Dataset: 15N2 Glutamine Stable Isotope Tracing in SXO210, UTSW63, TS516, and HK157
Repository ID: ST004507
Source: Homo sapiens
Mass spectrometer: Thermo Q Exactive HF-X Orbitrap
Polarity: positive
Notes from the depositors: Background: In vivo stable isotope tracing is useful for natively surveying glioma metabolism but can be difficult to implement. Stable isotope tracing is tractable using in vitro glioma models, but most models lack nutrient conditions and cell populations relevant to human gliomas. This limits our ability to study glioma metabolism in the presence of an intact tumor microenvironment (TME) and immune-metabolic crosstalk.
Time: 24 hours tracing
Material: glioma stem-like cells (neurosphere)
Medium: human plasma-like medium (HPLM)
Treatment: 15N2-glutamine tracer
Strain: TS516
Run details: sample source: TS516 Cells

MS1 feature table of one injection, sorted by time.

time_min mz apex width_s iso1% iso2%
6.75 290.883 7.6e4 13 - -
6.75 329.005 7.4e4 19 - -
6.75 230.185 6.5e4 9 - -
6.75 384.917 3.8e4 7 - -
6.75 359.027 3.7e4 7 - -
6.75 130.050 3.6e4 13 - -
6.75 226.987 2.8e4 12 - -
6.77 247.003 2.3e5 16 - -
6.77 120.966 1.9e5 19 - -
6.77 186.995 7.3e4 19 - -
6.77 356.854 4.4e4 14 - -
6.77 260.906 3.9e4 36 - -
6.79 222.004 1.9e5 16 - -
6.79 262.976 1.5e5 19 - -
6.79 206.077 1.2e5 19 - -
6.79 278.954 1.1e5 14 - -
6.79 146.925 9.2e4 29 - -
6.79 202.968 8.6e4 14 - -
6.79 185.058 8.4e4 17 - -
6.79 184.045 6.9e4 14 - -
6.79 306.857 6.2e4 23 - -
6.79 100.112 5.9e4 9 - -
6.79 184.064 4.4e4 12 - -
6.79 282.896 4.1e4 10 - -
6.79 368.941 3.8e4 15 - -
6.79 388.802 3.2e4 14 - -
6.79 269.896 2.8e4 10 - -
6.79 334.920 2.6e4 12 - -
6.81 199.038 3.4e5 22 - -
6.81 103.039 2.2e5 7 - -
6.81 200.068 2.1e5 7 - -
6.81 250.891 2.1e5 9 - -
6.81 262.981 1.8e5 15 - -
6.81 224.842 1.1e5 10 - -
6.81 206.027 8.6e4 16 - -
6.81 73.076 7.4e4 36 - -
6.81 322.831 6.4e4 8 - -
6.81 360.956 6.3e4 7 - -
6.81 372.828 5.8e4 14 - -
6.81 85.028 5.4e4 9 - -
6.81 300.860 5.2e4 13 - -
6.81 244.931 5.1e4 9 - -
6.81 76.039 5.0e4 6 - -
6.81 161.572 4.8e4 7 - -
6.81 242.961 4.7e4 8 - -
6.81 169.037 4.7e4 25 - -
6.81 130.086 4.6e4 20 - -
6.81 348.867 4.6e4 12 - -
6.81 237.114 4.4e4 7 - -
6.81 162.655 4.2e4 7 - -
6.81 178.873 4.2e4 12 - -
6.81 207.997 3.7e4 6 - -
6.81 150.026 3.7e4 16 - -
6.81 167.078 3.7e4 23 - -
6.81 189.123 3.5e4 8 - -
6.81 274.908 3.4e4 8 - -
6.81 224.087 3.2e4 12 - -
6.81 138.027 3.2e4 14 - -
6.81 268.863 3.1e4 9 - -
6.81 316.079 3.1e4 30 - -
6.81 235.079 3.0e4 19 - -
6.81 341.016 2.9e4 22 - -
6.81 279.037 2.9e4 19 - -
6.81 77.580 2.9e4 14 - -
6.81 324.823 2.9e4 12 - -
6.81 93.021 2.7e4 23 - -
6.81 84.911 2.5e4 16 - -
6.81 117.073 2.4e4 9 - -
6.81 205.943 2.4e4 21 - -
6.83 102.091 3.6e5 12 - -
6.83 266.865 1.9e5 12 - -
6.83 136.940 1.6e5 16 - -
6.83 184.093 1.5e5 8 - -
6.83 153.063 1.5e5 41 - -
6.83 224.844 1.3e5 10 - -
6.83 184.919 1.3e5 28 - -
6.83 154.004 1.2e5 21 - -
6.83 182.031 1.1e5 19 - -
6.83 344.979 1.0e5 10 - -
6.83 98.975 9.4e4 19 - -
6.83 168.945 9.1e4 22 - -
6.83 201.071 7.1e4 19 - -
6.83 192.023 6.9e4 7 - -
6.83 302.973 5.8e4 9 - -
6.83 146.165 5.7e4 11 - -
6.83 266.922 4.4e4 21 - -
6.83 200.022 4.2e4 9 - -
6.83 332.893 3.9e4 10 - -
6.83 308.932 3.2e4 19 - -
6.83 140.069 2.5e4 17 - -
6.83 160.045 2.5e4 12 - -
6.83 322.076 2.3e4 16 - -
6.85 79.989 2.8e5 81 - -
6.85 184.061 1.2e5 15 - -
6.85 172.152 8.9e4 5 - -
6.85 180.978 8.5e4 14 - -
6.85 234.917 7.9e4 21 - -
6.85 263.060 5.2e4 14 - -
6.85 185.021 4.3e4 40 - -
6.85 143.117 4.1e4 22 - -
